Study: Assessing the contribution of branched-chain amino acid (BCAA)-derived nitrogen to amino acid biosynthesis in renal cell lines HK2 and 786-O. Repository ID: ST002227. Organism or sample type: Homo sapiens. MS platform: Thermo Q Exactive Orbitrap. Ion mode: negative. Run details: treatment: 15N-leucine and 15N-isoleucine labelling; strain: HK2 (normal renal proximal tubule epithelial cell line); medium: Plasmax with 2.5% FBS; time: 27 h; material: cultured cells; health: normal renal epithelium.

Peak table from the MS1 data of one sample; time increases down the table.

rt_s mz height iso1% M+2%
1122 364.872 8.2e4 - -
1124 138.019 5.3e5 - -
1124 397.858 8.7e4 - -
1125 80.916 1.6e5 - -
1125 500.813 7.8e4 - -
1125 219.185 7.0e4 - -
1127 76.970 1.8e5 - -
1129 84.009 5.0e5 - -
1129 125.900 1.6e5 - -
1129 115.003 7.3e4 - -
1130 107.934 2.9e5 - -
1131 344.876 8.1e4 - -
1131 219.185 6.5e4 - -
1135 76.970 1.8e5 - -
1135 125.900 1.6e5 - -
1135 80.916 1.6e5 - -
1137 219.185 7.0e4 - -
1138 138.019 5.2e5 - -
1138 84.009 4.6e5 - -
1139 121.029 6.2e5 - -
1142 98.024 2.2e5 - -
1143 84.009 5.2e5 - -
1143 116.959 3.9e5 - -
1143 115.003 7.4e4 - -
1144 138.019 5.4e5 - -
1148 206.949 8.4e5 - -
1148 195.905 7.4e5 - -
1148 117.928 5.3e5 - -
1148 204.912 5.1e5 - -
1148 272.882 3.4e5 - -
1148 244.905 3.4e5 - -
1148 182.930 3.3e5 - -
1148 200.941 2.7e5 - -
1148 192.911 2.6e5 - -
1148 114.934 2.5e5 - -
1148 101.980 2.3e5 - -
1148 272.921 2.2e5 - -
1148 138.941 2.0e5 - -
1148 96.988 1.8e5 - -
1148 178.933 1.7e5 - -
1148 196.902 1.5e5 - -
1148 118.926 1.4e5 - -
1148 118.918 9.2e4 - -
1148 273.882 6.9e4 - -
1148 115.003 6.1e4 - -
1150 219.185 7.3e4 - -
1152 95.980 2.8e5 - -
1153 125.900 1.3e5 - -
1159 84.009 4.8e5 - -
1159 80.916 1.9e5 - -
1159 115.003 7.8e4 - -
1160 138.019 5.3e5 - -
1163 146.965 7.7e5 - -
1163 121.029 6.5e5 - -
1165 156.942 8.6e5 - -
1165 115.040 2.0e5 - -
1165 76.970 1.8e5 - -
1165 219.163 6.9e4 - -
1165 196.909 5.7e4 - -
1166 95.980 2.7e5 - -
1166 219.185 6.2e4 - -
1170 115.003 8.2e4 - -
1172 156.942 8.3e5 - -
1172 84.009 4.8e5 - -
1172 76.970 1.7e5 - -
1172 125.900 1.4e5 - -
1172 219.184 7.0e4 - -
1174 121.029 6.1e5 - -
1174 95.980 2.6e5 - -
1174 80.916 2.0e5 - -
1175 78.919 1.5e5 - -
1175 255.900 6.1e4 - -
1177 107.934 2.5e5 - -
1178 76.970 1.8e5 - -
1178 140.919 1.4e5 - -
1181 143.107 8.2e5 - -
1181 123.902 4.4e5 - -
1181 120.972 3.3e5 - -
1181 87.008 1.1e5 - -
1181 115.003 7.5e4 - -
1182 96.977 1.9e5 - -
1182 78.919 1.7e5 - -
1182 125.900 1.2e5 - -
1182 118.009 1.2e5 - -
1182 341.868 6.0e4 - -
1183 146.965 6.9e5 - -
1183 96.960 9.1e4 - -
1183 308.882 5.7e4 - -
1189 157.123 8.1e5 - -
1190 144.975 6.8e5 - -
1190 84.009 4.6e5 - -
1190 125.899 1.3e5 - -
1190 219.185 7.0e4 - -
1193 143.107 8.6e5 - -
1193 121.029 6.0e5 - -
1194 156.942 8.2e5 - -
1194 78.919 1.5e5 - -
1195 102.056 1.8e5 - -
1195 288.886 8.2e4 - -
1198 138.019 5.2e5 - -
1198 118.918 6.4e4 - -
1201 120.972 3.5e5 - -
1201 76.970 1.9e5 - -
1201 235.904 5.9e4 - -
1202 80.917 1.9e5 - -
1202 219.166 6.0e4 - -
1205 84.009 4.5e5 - -
1205 95.980 2.4e5 - -
1205 152.926 6.1e4 - -
1206 157.123 8.4e5 - -
1206 125.900 1.3e5 - -
1206 98.967 6.7e4 - -
1207 121.029 6.1e5 - -
1209 144.975 6.2e5 - -
1209 143.915 1.8e5 - -
1209 273.882 5.8e4 - -
1210 219.185 6.8e4 - -
1211 76.970 1.7e5 - -
1212 95.980 2.5e5 - -
1215 156.942 8.2e5 - -
1215 123.902 4.2e5 - -
1215 120.972 3.6e5 - -
1216 148.961 5.7e4 - -
1218 146.965 6.0e5 - -
1219 95.980 2.6e5 - -
1219 80.917 2.0e5 - -
1221 138.019 5.3e5 - -
1221 105.936 4.6e5 - -
1223 102.056 1.9e5 - -
1227 143.107 8.1e5 - -
1227 76.970 1.7e5 - -
1227 219.166 5.3e4 - -
1230 143.915 1.6e5 - -
1230 125.900 1.5e5 - -
1230 154.959 7.4e4 - -
1232 78.919 1.5e5 - -
1233 96.977 1.8e5 - -
1233 164.939 7.4e4 - -
1234 134.961 2.3e5 - -
1238 120.972 4.1e5 - -
1240 172.969 1.8e5 - -
1240 168.960 1.1e5 - -
1241 95.980 2.4e5 - -
1241 76.970 1.6e5 - -
1241 101.024 1.4e5 - -
1242 118.009 1.3e5 - -
1242 125.900 1.2e5 - -
1244 115.040 2.1e5 - -
1244 191.019 1.6e5 - -
1245 80.917 1.8e5 - -
1245 115.003 9.6e4 - -
1245 219.185 6.7e4 - -
1248 84.009 4.1e5 - -
1248 95.980 2.6e5 - -
1248 190.918 7.3e4 - -
1249 165.019 2.6e5 - -
1249 143.915 1.8e5 - -
1249 262.144 7.2e4 - -
1250 99.925 1.3e5 - -
1251 125.899 1.3e5 - -
1253 123.902 4.1e5 - -
1253 76.970 1.8e5 - -
1253 94.964 1.1e5 - -
1255 84.009 4.1e5 - -
1255 256.890 9.4e4 - -
1258 156.942 7.1e5 - -
1259 144.975 5.5e5 - -
1261 130.050 7.6e4 - -
1262 80.917 2.1e5 - -
1266 140.919 1.4e5 - -
1267 80.916 2.3e5 - -
1267 219.186 7.0e4 - -
1268 138.019 5.4e5 - -
1268 107.934 2.9e5 - -
1270 95.980 2.7e5 - -
1274 78.919 2.4e5 - -
1274 76.970 1.7e5 - -
1275 140.919 1.8e5 - -
1276 84.009 4.6e5 - -
1278 98.024 2.3e5 - -
1278 142.917 1.8e5 - -
1279 123.902 5.9e5 - -
1279 235.121 9.5e4 - -
1281 76.970 1.8e5 - -
1281 219.163 6.7e4 - -
1285 138.019 5.5e5 - -
1285 80.917 2.8e5 - -
1294 143.107 8.4e5 - -
1296 157.123 8.7e5 - -
1297 169.849 8.1e5 - -
1297 123.902 7.1e5 - -
1297 167.851 5.6e5 - -
1297 78.919 2.2e5 - -
1300 118.918 7.6e4 - -
1301 138.019 5.6e5 - -
1304 123.902 7.7e5 - -
1304 167.851 5.3e5 - -
1304 219.163 7.0e4 - -
1305 116.928 6.8e5 - -
1305 125.900 2.5e5 - -
